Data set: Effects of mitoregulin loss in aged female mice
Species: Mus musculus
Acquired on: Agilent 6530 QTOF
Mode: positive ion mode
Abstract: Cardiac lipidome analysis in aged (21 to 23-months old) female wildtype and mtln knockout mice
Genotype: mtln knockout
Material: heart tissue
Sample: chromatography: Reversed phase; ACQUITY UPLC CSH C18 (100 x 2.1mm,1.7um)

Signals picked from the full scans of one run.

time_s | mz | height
106 | 334.732 | 2.2e3
107 | 455.303 | 5.1e3
108 | 416.335 | 1.1e4
108 | 681.950 | 6.8e3
108 | 704.509 | 3.2e3
108 | 532.665 | 1.8e3
109 | 540.363 | 2.3e4
109 | 616.463 | 5.4e3
109 | 441.288 | 2.3e3
109 | 572.437 | 7.0e3
109 | 124.086 | 2.5e3
109 | 748.538 | 1.9e3
110 | 525.355 | 5.1e3
110 | 660.486 | 4.4e3
110 | 761.401 | 2.9e3
110 | 469.794 | 2.6e3
110 | 573.432 | 2.4e3
111 | 484.381 | 1.0e4
111 | 546.334 | 2.1e3
111 | 440.358 | 1.1e4
111 | 528.410 | 8.0e3
111 | 352.307 | 7.4e3
111 | 454.970 | 5.3e3
111 | 626.055 | 5.0e3
111 | 335.278 | 3.6e3
111 | 485.377 | 3.3e3
111 | 296.258 | 3.3e3
111 | 291.194 | 2.5e3
112 | 396.327 | 1.3e4
112 | 581.379 | 6.0e3
112 | 466.285 | 4.4e3
112 | 308.279 | 3.3e3
112 | 291.251 | 3.2e3
112 | 345.575 | 3.1e3
112 | 384.344 | 2.9e3
112 | 313.144 | 2.5e3
112 | 470.043 | 2.2e3
112 | 938.579 | 2.0e3
112 | 669.432 | 2.0e3
113 | 465.777 | 6.5e3
113 | 517.859 | 6.4e3
113 | 405.527 | 5.7e3
113 | 541.033 | 3.5e3
113 | 466.777 | 3.3e3
113 | 683.444 | 1.9e3
113 | 310.183 | 5.7e3
113 | 626.390 | 5.6e3
113 | 682.451 | 5.6e3
113 | 930.543 | 4.3e3
113 | 431.288 | 3.1e3
114 | 309.183 | 1.5e4
114 | 357.234 | 1.4e4
114 | 1069.681 | 1.3e4
114 | 405.275 | 6.7e3
114 | 809.541 | 5.7e3
114 | 345.241 | 5.4e3
114 | 225.132 | 3.7e3
115 | 540.031 | 1.6e4
115 | 513.831 | 4.1e3
115 | 495.340 | 2.8e3
115 | 457.289 | 2.0e3
116 | 548.308 | 8.3e3
116 | 513.337 | 7.3e3
116 | 516.649 | 3.5e3
116 | 593.384 | 2.0e3
116 | 363.249 | 1.9e3
116 | 810.544 | 3.0e3
116 | 419.185 | 1.8e3
116 | 342.558 | 1.8e3
117 | 544.340 | 1.4e4
117 | 540.699 | 8.8e3
117 | 774.469 | 3.9e3
118 | 597.376 | 6.9e3
118 | 519.829 | 2.3e4
118 | 596.336 | 5.0e3
118 | 405.778 | 3.2e3
118 | 557.359 | 2.0e3
118 | 482.326 | 1.7e3
119 | 1038.647 | 7.0e3
120 | 279.159 | 2.1e4
120 | 669.434 | 1.9e3
120 | 317.127 | 1.8e3
121 | 866.558 | 1.3e4
121 | 301.142 | 1.1e4
121 | 149.023 | 1.0e4
121 | 868.062 | 3.0e3
121 | 542.330 | 2.8e3
121 | 844.544 | 1.7e3
121 | 422.777 | 1.7e3
121 | 578.710 | 1.6e4
121 | 442.350 | 1.2e4
121 | 472.341 | 2.3e3
121 | 389.260 | 2.3e3
121 | 366.278 | 1.9e3
122 | 434.034 | 8.3e3
122 | 676.424 | 2.1e3
122 | 434.536 | 2.1e3
122 | 347.227 | 1.8e3
122 | 257.182 | 1.7e3
123 | 554.291 | 3.3e3
